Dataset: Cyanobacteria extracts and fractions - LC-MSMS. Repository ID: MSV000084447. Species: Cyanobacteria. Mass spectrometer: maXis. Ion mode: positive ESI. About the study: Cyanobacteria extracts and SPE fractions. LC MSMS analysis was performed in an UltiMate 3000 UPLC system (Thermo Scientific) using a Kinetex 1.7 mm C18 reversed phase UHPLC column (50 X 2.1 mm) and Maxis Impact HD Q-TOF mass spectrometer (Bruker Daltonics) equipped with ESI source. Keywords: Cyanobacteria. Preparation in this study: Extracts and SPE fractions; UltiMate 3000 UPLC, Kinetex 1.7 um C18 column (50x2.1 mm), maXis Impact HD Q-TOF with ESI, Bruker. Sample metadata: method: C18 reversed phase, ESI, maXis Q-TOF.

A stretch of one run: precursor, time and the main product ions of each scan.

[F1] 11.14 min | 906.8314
    158.939/25
    226.934/100
    227.935/5
    243.931/3
    292.943/3
    294.922/10
    296.982/4
    358.941/3
    362.916/41
    364.930/4
    428.939/3
    430.906/39
    431.909/6
    496.922/3
    498.899/21
    499.893/3
    566.881/5
    570.990/3

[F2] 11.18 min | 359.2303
    90.945/39
    158.941/33
    226.935/7
    236.818/4
    357.194/4
    359.229/100

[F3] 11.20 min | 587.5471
    90.944/4
    158.940/5
    162.976/1
    165.069/1
    175.011/1
    200.935/1
    226.934/3
    240.987/1
    249.020/1
    265.122/2
    315.182/2
    315.954/2
    318.988/1
    319.103/2
    323.147/1
    519.254/2
    522.178/1
    587.547/100

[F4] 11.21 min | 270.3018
    102.983/5
    124.061/3
    132.959/3
    133.990/4
    134.975/7
    172.148/4
    184.187/5
    186.200/37
    203.042/3
    204.041/4
    226.236/18
    227.242/3
    270.301/100

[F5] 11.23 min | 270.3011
    102.098/3
    132.960/3
    134.976/8
    186.200/32
    187.204/7
    226.237/16
    227.239/4
    230.127/4
    270.301/100

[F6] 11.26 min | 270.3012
    83.051/5
    114.097/4
    132.957/3
    134.977/5
    184.186/4
    186.201/48
    204.040/3
    226.235/29
    227.241/6
    268.247/4
    270.302/100

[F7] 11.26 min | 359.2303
    90.944/73
    154.971/4
    156.963/9
    158.940/51
    226.932/27
    227.009/4
    291.103/6
    357.191/5
    359.231/100

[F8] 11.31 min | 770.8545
    90.942/3
    158.940/16
    200.932/2
    226.934/100
    227.935/4
    228.940/2
    229.007/2
    230.964/2
    294.928/6
    297.125/2
    362.915/21
    364.920/2
    430.909/9
    498.905/2
    499.908/2
    566.897/2
    587.549/2
    588.552/2

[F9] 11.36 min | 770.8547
    90.944/5
    158.941/12
    160.998/2
    162.974/2
    170.007/1
    226.934/100
    227.937/2
    228.940/3
    292.950/2
    294.928/10
    296.985/2
    299.013/2
    361.007/2
    362.918/22
    430.906/9
    431.908/1
    633.160/1
    635.029/2

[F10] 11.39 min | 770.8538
    90.944/5
    107.937/2
    134.974/2
    158.940/18
    160.942/2
    170.009/2
    174.934/2
    205.024/2
    226.934/100
    227.939/4
    292.910/2
    294.926/8
    294.966/2
    296.980/2
    362.918/18
    430.910/10
    432.906/2
    768.348/2

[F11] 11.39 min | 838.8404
    158.941/10
    223.075/2
    226.934/100
    227.939/5
    292.951/2
    294.924/6
    296.985/2
    361.110/2
    362.916/27
    363.917/2
    364.923/2
    399.197/1
    430.909/19
    431.904/1
    432.908/2
    438.041/1
    498.891/5
    566.882/5

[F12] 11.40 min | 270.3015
    69.030/3
    102.099/3
    132.960/6
    142.132/4
    186.202/33
    187.207/4
    204.042/12
    226.235/14
    230.122/3
    268.243/5
    270.302/100
